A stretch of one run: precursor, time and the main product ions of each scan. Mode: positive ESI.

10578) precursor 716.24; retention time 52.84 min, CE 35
strong (>30%): 341.14 355.04 371.01 428.93 444.90
medium (5-30%): 207.10 223.01 251.10 266.99 281.10 296.96 325.04 666.45
weak (<5%): 284.98 358.54 503.08 518.91

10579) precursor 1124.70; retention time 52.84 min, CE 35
strong (>30%): 1065.81 1066.69
medium (5-30%): 995.67 1067.81 1105.67 1106.69
weak (<5%): 864.49 994.80 1037.80 1038.64 1096.65

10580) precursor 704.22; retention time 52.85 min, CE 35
strong (>30%): 430.39 431.06 444.75 446.89 657.64 685.40 686.38
medium (5-30%): 222.99 280.93 283.17 343.00 355.06 360.96 372.85 399.72 429.12 449.43 462.47 463.97 475.41 501.38 538.50 575.33 591.62 612.57 629.58 643.55 644.60 661.62 667.69 668.71 671.67 675.68 678.16 687.31 695.07

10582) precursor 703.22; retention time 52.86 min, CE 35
strong (>30%): 429.04 430.08 444.87 445.99 667.35 684.53 685.43
medium (5-30%): 207.14 208.17 266.81 281.17 282.20 297.13 324.97 341.21 342.08 355.04 370.97 372.07 447.40 520.07 554.08 567.41 610.75 628.25 634.82 641.38 642.96 657.75 659.33 660.83 665.55 666.40 668.00 670.44 675.67

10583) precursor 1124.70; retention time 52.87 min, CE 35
strong (>30%): 1066.62
medium (5-30%): 995.62 1065.71 1067.63 1105.82 1106.69
weak (<5%): 864.47 994.77 1038.61 1096.65

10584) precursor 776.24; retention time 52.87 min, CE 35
strong (>30%): 281.10 355.06 371.03 444.88 502.94 740.43
medium (5-30%): 249.05 251.17 267.11 297.16 298.46 325.00 341.17 428.44 429.06 448.15 491.17 518.98 546.41 553.37 577.52 639.20 662.62 673.60 702.59 724.49 726.62 730.34 739.40 741.11 743.68 753.96 757.37 758.47 759.16 759.85

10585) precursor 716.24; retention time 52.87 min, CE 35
strong (>30%): 341.12 355.03 371.06 429.07 444.88
medium (5-30%): 207.15 223.07 251.08 267.02 281.09 297.01 325.03 518.76 666.75
weak (<5%): 249.10 284.81 358.37 502.80 666.07

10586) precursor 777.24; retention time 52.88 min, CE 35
strong (>30%): 281.11 282.26 341.14 445.32 503.96 740.87 741.82 758.53 759.69
medium (5-30%): 265.10 266.96 308.29 342.11 355.16 370.96 371.96 428.99 429.72 433.69 446.03 490.06 502.87 524.17 553.24 554.22 646.05 655.64 663.32 689.15 702.28 703.64 727.04 731.51 739.37 745.65 746.48

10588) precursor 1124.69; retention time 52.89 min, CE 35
strong (>30%): 1065.75 1066.64
medium (5-30%): 995.64 1067.69 1105.74 1106.65
weak (<5%): 994.76 1038.62 1096.59

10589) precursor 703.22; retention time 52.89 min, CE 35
strong (>30%): 342.18 429.17 430.03 445.05 446.04 666.32 667.44 684.71 685.55
medium (5-30%): 267.02 281.11 297.05 315.11 324.91 341.01 352.02 355.23 356.07 371.07 400.03 428.46 433.11 449.77 459.52 481.37 503.07 518.47 519.48 632.42 653.33 657.79 661.60 665.47 668.14 671.55 673.50

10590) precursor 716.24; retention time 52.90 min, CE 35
strong (>30%): 341.02 355.10 370.96 429.08 444.88
medium (5-30%): 207.06 223.13 250.97 267.15 281.09 296.97 325.07 518.88
weak (<5%): 358.83 502.93 666.11 666.76

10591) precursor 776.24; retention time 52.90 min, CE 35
strong (>30%): 281.11 371.05 429.06 502.94 553.71 739.64 740.58 757.55 758.78
medium (5-30%): 248.91 265.02 267.11 296.89 298.62 326.89 341.10 355.07 444.86 446.03 518.98 543.41 547.22 554.81 622.60 645.30 649.03 673.64 685.57 690.16 701.90 715.48 729.70 732.69 738.44 743.83 753.79

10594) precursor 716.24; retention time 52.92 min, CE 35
strong (>30%): 341.06 355.12 370.97 429.00 444.85
medium (5-30%): 207.13 223.02 251.12 267.03 281.17 297.09 325.03
weak (<5%): 249.10 358.79 503.01 518.93 666.45

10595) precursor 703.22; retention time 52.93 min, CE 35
strong (>30%): 371.04 428.97 430.00 445.02 445.86 666.51 667.51 685.41
medium (5-30%): 208.22 223.06 224.12 251.24 265.10 280.98 282.16 297.03 298.22 326.03 341.17 342.17 354.55 355.17 356.09 372.03 463.34 515.64 519.62 567.43 611.67 643.23 645.35 657.04 665.60 671.38 684.53 686.48

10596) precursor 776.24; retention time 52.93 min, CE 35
strong (>30%): 280.90 429.18 502.55 503.15 701.69 730.67 739.19 757.46 758.68 759.45
medium (5-30%): 249.26 267.16 340.95 370.85 388.86 444.82 474.12 475.35 519.31 542.48 578.85 645.46 662.66 664.32 683.46 688.02 714.23 717.46 718.32 728.98 732.36 733.49 737.32 740.43 745.60 776.10

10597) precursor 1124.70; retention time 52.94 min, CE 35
strong (>30%): 1065.78 1066.65
medium (5-30%): 995.56 1067.70 1105.80 1106.67
weak (<5%): 994.54 1038.67 1062.63 1096.71

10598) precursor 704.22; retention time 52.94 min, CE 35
strong (>30%): 431.12 685.41 686.51
medium (5-30%): 267.09 309.82 343.01 356.14 357.01 370.97 371.95 372.89 428.65 430.12 444.73 446.20 451.27 452.56 464.54 474.59 482.43 494.44 502.09 504.36 546.65 547.62 574.20 611.25 643.86 657.43 658.95 667.19 668.77 673.84 676.19 687.68 688.39

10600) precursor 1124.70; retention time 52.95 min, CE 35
strong (>30%): 1065.63 1066.61
medium (5-30%): 994.62 995.66 1067.63 1105.78 1106.69
weak (<5%): 863.52 864.53 1037.63 1038.65 1095.80 1096.66 1107.63

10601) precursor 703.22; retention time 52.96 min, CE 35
strong (>30%): 372.10 428.93 429.97 444.97 445.98 667.66 685.00 685.64
medium (5-30%): 223.26 251.22 267.06 281.06 282.04 309.14 314.82 341.12 342.06 355.12 356.05 371.09 503.18 528.27 571.14 578.19 620.40 644.76 651.96 656.54 657.60 666.08 667.03 670.65 675.32 684.13 687.80 694.78

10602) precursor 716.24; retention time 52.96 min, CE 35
strong (>30%): 341.03 355.11 370.93 428.97 444.89
medium (5-30%): 207.07 223.16 251.10 267.07 281.07 296.95 325.06 518.73 666.51
weak (<5%): 248.92 285.06 358.73 502.89

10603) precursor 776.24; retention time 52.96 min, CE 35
strong (>30%): 281.09 355.11 370.99 429.09 444.96 502.90 740.60
medium (5-30%): 249.03 251.17 265.14 267.15 296.99 298.73 341.17 518.54 519.14 553.45 739.05 739.88 753.74 757.60 758.60
weak (<5%): 223.04 324.93 358.73 388.87 415.02 489.10 548.53 554.13 691.61 702.19 724.24 726.68 745.78 759.42

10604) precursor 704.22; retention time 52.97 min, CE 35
strong (>30%): 685.58 686.44
medium (5-30%): 283.26 327.95 340.92 341.75 365.99 419.44 428.64 430.84 436.78 444.69 445.67 447.39 452.45 491.88 531.23 546.46 548.46 557.63 573.56 587.39 589.43 611.29 643.43 644.90 645.59 646.63 657.62 668.65 671.48 672.36 675.46 687.07 694.88 703.88

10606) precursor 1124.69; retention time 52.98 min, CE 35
strong (>30%): 1065.85 1066.68
medium (5-30%): 995.62 1067.65 1105.65 1106.65
weak (<5%): 864.60 994.69 1038.71 1096.66

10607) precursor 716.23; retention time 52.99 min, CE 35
strong (>30%): 341.05 355.07 370.98 428.99 444.94
medium (5-30%): 207.15 223.15 251.01 267.02 281.09 297.02 325.05 518.88 666.62
weak (<5%): 284.95 358.63 502.93

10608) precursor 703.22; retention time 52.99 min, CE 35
strong (>30%): 341.11 342.08 355.12 370.90 371.98 429.04 430.11 444.92 445.94 666.63 667.47 684.55 685.43
medium (5-30%): 266.99 268.05 281.17 282.20 298.04 309.04 315.20 356.03 360.12 380.49 463.42 503.49 519.02 519.90 645.45 651.96 653.44 656.41 657.18 659.18 668.14 686.39 693.88

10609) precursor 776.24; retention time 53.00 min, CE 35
strong (>30%): 281.17 341.19 355.13 370.96 429.03 444.97 502.81 740.39 757.57
medium (5-30%): 222.91 249.11 265.08 267.07 297.17 324.96 345.29 358.78 455.41 478.38 518.53 519.23 534.28 554.08 578.85 701.77 711.37 715.92 718.54 723.59 727.68 730.39 738.32 739.28 741.08 758.57 759.53

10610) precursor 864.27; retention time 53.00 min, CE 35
strong (>30%): 281.11 341.02 355.14 370.91 444.98
medium (5-30%): 251.09 267.04 297.08 325.18 429.07 502.92 518.91 814.46
weak (<5%): 249.11 265.00 327.04 358.70 415.10 576.54 765.49 818.10 845.48

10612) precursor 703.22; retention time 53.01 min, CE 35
strong (>30%): 281.11 355.11 371.00 371.94 428.93 430.08 444.93 445.88 666.65 667.71 685.35
medium (5-30%): 207.10 208.13 223.09 224.04 251.22 265.23 267.05 268.03 282.24 297.04 298.11 298.80 325.16 338.76 341.09 341.99 356.11 519.88 651.80 665.79 670.31 683.00 684.31 686.78
weak (<5%): 649.86

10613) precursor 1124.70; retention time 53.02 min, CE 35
strong (>30%): 1066.62
medium (5-30%): 995.67 1065.59 1067.59 1105.80 1106.67
weak (<5%): 864.60 994.57 1038.68 1096.74

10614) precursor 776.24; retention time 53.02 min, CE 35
strong (>30%): 281.09 429.21 444.78 502.89 740.30 757.50 758.65 759.53
medium (5-30%): 266.89 297.16 324.90 341.08 355.04 371.17 448.48 454.60 507.44 517.98 518.92 547.35 581.60 587.61 590.39 645.78 648.68 684.43 687.67 694.45 718.70 724.52 729.41 731.38 739.32 740.91 744.29 747.68

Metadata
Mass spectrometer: LTQ-FT (Thermo Fisher Scientific)
Sample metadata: blank or medium control
Study: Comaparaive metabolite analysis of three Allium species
